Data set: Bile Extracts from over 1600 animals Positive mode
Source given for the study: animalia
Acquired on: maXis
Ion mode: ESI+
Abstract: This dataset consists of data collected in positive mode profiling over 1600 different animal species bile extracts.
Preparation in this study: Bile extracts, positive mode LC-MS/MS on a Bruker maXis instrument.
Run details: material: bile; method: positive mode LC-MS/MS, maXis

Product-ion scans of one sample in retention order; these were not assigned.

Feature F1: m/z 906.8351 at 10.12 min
large at m/z 430.921 / 362.925 / 294.941 / 226.953 / 158.964.
small at m/z 566.895 / 498.897 / 227.956 / 216.920 / 200.956.

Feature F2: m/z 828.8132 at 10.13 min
large at m/z 420.882 / 362.928 / 352.893 / 294.932 / 226.953 / 218.925 / 216.923 / 200.955 / 200.934 / 158.962.

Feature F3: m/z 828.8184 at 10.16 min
large at m/z 430.918 / 420.894 / 362.931 / 352.880 / 294.930 / 226.952 / 218.919 / 216.925 / 200.958 / 158.964.

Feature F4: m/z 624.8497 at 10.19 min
large at m/z 623.022 / 622.034 / 540.005 / 340.348 / 226.953 / 216.925 / 200.954 / 158.964 / 135.003.
small at m/z 621.939.

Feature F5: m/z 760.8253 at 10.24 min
large at m/z 420.882 / 352.898 / 294.940 / 226.953 / 218.919 / 216.922 / 200.952 / 184.075 / 158.968.
small at m/z 354.888.

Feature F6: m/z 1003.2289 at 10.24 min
large at m/z 498.903 / 362.925 / 352.892 / 270.972 / 226.953 / 226.914 / 200.951 / 158.965 / 135.004.
small at m/z 430.900.

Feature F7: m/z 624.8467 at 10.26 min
large at m/z 623.036 / 622.025 / 540.002 / 226.951 / 218.920 / 216.922 / 200.952 / 158.966.
small at m/z 311.292 / 287.952.

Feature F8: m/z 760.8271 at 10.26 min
large at m/z 758.605 / 757.593 / 352.896 / 226.951 / 218.923 / 218.895 / 216.924 / 200.953 / 184.074 / 158.964.

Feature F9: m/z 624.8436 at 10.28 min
large at m/z 623.024 / 622.029 / 539.994 / 226.951 / 218.917 / 216.924 / 200.945 / 158.967.
small at m/z 477.986 / 351.957.

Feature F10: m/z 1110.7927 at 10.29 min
large at m/z 634.877 / 566.891 / 498.898 / 498.852 / 430.918 / 362.927 / 226.953 / 158.966.
small at m/z 499.875 / 294.942.

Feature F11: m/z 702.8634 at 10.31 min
large at m/z 362.924 / 226.951 / 158.967.
small at m/z 430.907 / 294.936 / 228.949 / 227.956 / 184.071.

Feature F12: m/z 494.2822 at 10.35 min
large at m/z 494.283 / 494.234.
small at m/z 494.372 / 494.187 / 494.138.

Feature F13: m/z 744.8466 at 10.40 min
large at m/z 336.921 / 270.980 / 226.952 / 200.953 / 158.968 / 135.007.
small at m/z 472.896 / 404.921 / 377.186 / 321.239.

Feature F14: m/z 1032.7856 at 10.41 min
large at m/z 488.861 / 430.913 / 420.892 / 362.928 / 354.893 / 352.907 / 226.951 / 158.965 / 135.008.
small at m/z 494.286.

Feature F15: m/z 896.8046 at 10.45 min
large at m/z 422.896 / 420.873 / 362.921 / 352.901 / 226.952 / 216.922 / 158.968 / 158.948.
small at m/z 270.983 / 200.946.

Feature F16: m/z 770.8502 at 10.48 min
large at m/z 362.927 / 226.952 / 158.965.
small at m/z 430.914 / 294.939 / 227.958.

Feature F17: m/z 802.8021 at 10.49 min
large at m/z 362.924 / 294.939 / 270.980 / 226.949 / 218.914 / 200.954 / 158.966 / 135.002.
small at m/z 430.883 / 272.042.

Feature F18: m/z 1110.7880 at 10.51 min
large at m/z 770.871 / 702.874 / 634.859 / 566.898 / 566.855 / 498.900 / 430.917 / 362.924 / 294.940 / 226.954.

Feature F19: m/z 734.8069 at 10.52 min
large at m/z 362.932 / 270.978 / 226.954 / 216.924 / 200.953 / 158.967.
small at m/z 731.620 / 362.905 / 184.078 / 135.006.

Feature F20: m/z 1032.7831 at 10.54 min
large at m/z 556.855 / 498.899 / 490.876 / 488.875 / 488.799 / 430.924 / 422.902 / 420.881 / 362.925 / 226.951.

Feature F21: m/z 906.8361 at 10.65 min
large at m/z 430.918 / 362.925 / 294.943 / 226.952 / 158.964.
small at m/z 836.653 / 566.907 / 498.896 / 298.023 / 200.943.

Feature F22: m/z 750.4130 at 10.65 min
large at m/z 712.391 / 711.382 / 710.385 / 709.381 / 226.951.
small at m/z 712.350 / 711.302 / 709.221 / 216.924 / 158.970.

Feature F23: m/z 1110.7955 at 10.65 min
large at m/z 702.845 / 634.879 / 566.895 / 498.900 / 498.858 / 430.918 / 362.927 / 294.938 / 226.954 / 216.928.

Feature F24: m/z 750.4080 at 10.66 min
large at m/z 712.381 / 711.381 / 710.384 / 709.379 / 226.955.
small at m/z 713.374 / 709.246 / 270.974 / 158.962 / 135.005.

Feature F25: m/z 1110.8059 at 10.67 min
large at m/z 634.877 / 566.889 / 498.894 / 430.908 / 362.929 / 227.964 / 226.953 / 158.967.
small at m/z 770.868 / 702.850.

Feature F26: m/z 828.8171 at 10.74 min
large at m/z 430.911 / 420.884 / 362.927 / 294.942 / 226.953 / 216.927.
small at m/z 352.897 / 336.926 / 270.978 / 200.950.

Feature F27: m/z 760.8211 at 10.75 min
large at m/z 420.881 / 362.924 / 352.898 / 226.953 / 216.922 / 200.952 / 184.074 / 158.965.
small at m/z 270.974 / 218.920.

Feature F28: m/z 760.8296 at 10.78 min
large at m/z 352.898 / 226.952 / 218.924 / 216.925 / 184.074 / 158.963.
small at m/z 420.883 / 286.898 / 284.917 / 200.948.

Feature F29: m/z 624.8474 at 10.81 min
large at m/z 623.024 / 622.034 / 540.008 / 226.950 / 216.926 / 200.951 / 158.966.
small at m/z 622.925 / 393.970 / 218.917.

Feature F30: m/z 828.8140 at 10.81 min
large at m/z 430.917 / 420.888 / 362.919 / 352.896 / 270.978 / 226.947 / 218.920 / 216.922 / 200.954 / 158.964.

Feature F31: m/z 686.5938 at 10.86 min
large at m/z 668.610 / 494.287 / 319.218 / 317.206 / 317.154 / 226.954 / 218.917 / 216.923 / 200.957 / 158.964.

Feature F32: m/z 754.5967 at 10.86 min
large at m/z 712.384 / 711.385 / 710.370 / 688.585 / 687.610 / 686.603 / 226.950 / 158.962.
small at m/z 687.518 / 686.489.

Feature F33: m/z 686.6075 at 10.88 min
large at m/z 686.607 / 317.205 / 226.949.
small at m/z 620.524 / 619.523 / 494.288 / 349.190 / 318.219 / 216.923 / 190.911.

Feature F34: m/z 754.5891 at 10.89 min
large at m/z 712.389 / 711.381 / 688.609 / 687.612 / 686.608 / 686.509 / 619.527.
small at m/z 687.504 / 226.956 / 226.936.

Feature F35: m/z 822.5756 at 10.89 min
large at m/z 688.608 / 687.608 / 686.603 / 226.953 / 216.922 / 200.952 / 158.967.
small at m/z 686.477 / 362.937 / 271.979.

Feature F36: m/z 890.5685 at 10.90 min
large at m/z 686.606 / 226.952 / 158.963.
small at m/z 687.598 / 660.589 / 352.901 / 294.931 / 216.919 / 200.954 / 135.006.

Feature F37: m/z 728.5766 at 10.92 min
large at m/z 685.422 / 661.591 / 660.588.
small at m/z 686.446 / 662.606 / 660.474 / 226.952 / 158.971.

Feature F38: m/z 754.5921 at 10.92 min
large at m/z 711.383 / 688.625 / 687.607 / 686.604 / 620.531 / 619.530 / 226.951.
small at m/z 751.608 / 689.605 / 158.961.

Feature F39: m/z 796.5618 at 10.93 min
large at m/z 662.608 / 661.593 / 660.592 / 660.514.
small at m/z 661.496 / 226.955.

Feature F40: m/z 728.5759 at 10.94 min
large at m/z 662.597 / 661.592 / 660.584.
small at m/z 686.444 / 685.440 / 682.566 / 661.459 / 660.465 / 660.416 / 226.952.

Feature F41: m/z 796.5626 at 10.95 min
large at m/z 661.593 / 660.590 / 660.490 / 226.955.
small at m/z 662.600 / 662.535 / 661.459 / 660.423 / 392.893.

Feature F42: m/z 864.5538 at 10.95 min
large at m/z 660.594 / 226.951 / 158.966.
small at m/z 661.599 / 660.537 / 625.462 / 394.875 / 158.927 / 135.000.

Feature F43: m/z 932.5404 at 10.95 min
large at m/z 660.599 / 294.939 / 226.952 / 158.964.
small at m/z 661.596 / 660.508 / 227.953.

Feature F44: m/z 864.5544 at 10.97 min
large at m/z 660.593 / 226.952 / 158.965.
small at m/z 662.600 / 661.608 / 661.561 / 520.967 / 388.953 / 347.197 / 227.954.

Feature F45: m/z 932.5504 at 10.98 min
large at m/z 660.593 / 226.951 / 158.966.
small at m/z 661.591 / 294.938.

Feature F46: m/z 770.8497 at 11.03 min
large at m/z 362.926 / 226.951 / 158.965.
small at m/z 430.901 / 294.940.

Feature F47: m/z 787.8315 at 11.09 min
large at m/z 294.938 / 243.938 / 226.947 / 200.945 / 184.074 / 176.066 / 158.971.
small at m/z 447.905 / 362.933 / 312.040.

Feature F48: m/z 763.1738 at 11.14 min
large at m/z 763.178 / 494.293 / 359.029 / 355.075 / 299.062 / 239.101 / 226.954 / 216.923 / 169.054 / 158.965.

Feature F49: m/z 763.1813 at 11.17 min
large at m/z 763.172 / 494.288 / 420.885 / 301.057 / 226.953 / 225.038 / 216.926 / 200.957 / 184.072 / 158.971.

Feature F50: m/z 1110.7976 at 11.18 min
large at m/z 770.854 / 634.876 / 566.887 / 498.905 / 430.912 / 430.853 / 362.922 / 294.939 / 226.952 / 226.918.

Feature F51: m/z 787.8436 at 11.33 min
large at m/z 362.919 / 314.999 / 312.033 / 244.977 / 243.946 / 226.949 / 184.075 / 158.958.
small at m/z 270.983 / 135.010.

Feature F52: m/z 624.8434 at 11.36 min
large at m/z 623.027 / 622.030 / 540.010 / 226.955 / 218.918 / 216.921 / 158.966.
small at m/z 621.906 / 393.961 / 286.959.

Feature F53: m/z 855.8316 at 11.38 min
large at m/z 447.908 / 430.917 / 362.932 / 312.045 / 294.934 / 243.943 / 226.953 / 176.066.
small at m/z 227.951 / 158.972.

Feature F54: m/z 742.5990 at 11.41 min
large at m/z 675.614 / 674.614 / 336.914 / 270.975 / 226.956 / 200.955.
small at m/z 676.636 / 676.601 / 404.911 / 135.006.

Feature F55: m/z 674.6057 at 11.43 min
large at m/z 674.607 / 226.949 / 200.953.
small at m/z 671.637 / 671.579 / 336.926 / 270.978 / 200.926 / 158.957 / 134.994.

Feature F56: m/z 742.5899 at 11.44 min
large at m/z 676.603 / 675.610 / 674.606 / 336.931 / 226.958 / 200.952.
small at m/z 270.966 / 226.934 / 158.961 / 134.995.

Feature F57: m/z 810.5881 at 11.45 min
large at m/z 676.616 / 675.608 / 674.604 / 270.977 / 226.948 / 200.953.
small at m/z 675.521 / 674.486 / 336.931 / 158.969.

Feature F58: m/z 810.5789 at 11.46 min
large at m/z 676.621 / 675.608 / 674.603 / 226.951.
small at m/z 675.484 / 674.433 / 336.929 / 270.978 / 265.956 / 200.954.

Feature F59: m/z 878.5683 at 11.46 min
large at m/z 675.597 / 674.597 / 472.911 / 404.908 / 336.927 / 270.960 / 226.953 / 200.949 / 158.965 / 135.004.

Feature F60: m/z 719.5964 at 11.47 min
large at m/z 719.592 / 352.254 / 351.249 / 351.163 / 312.042 / 243.950 / 226.950 / 176.065 / 158.965.
small at m/z 200.953.
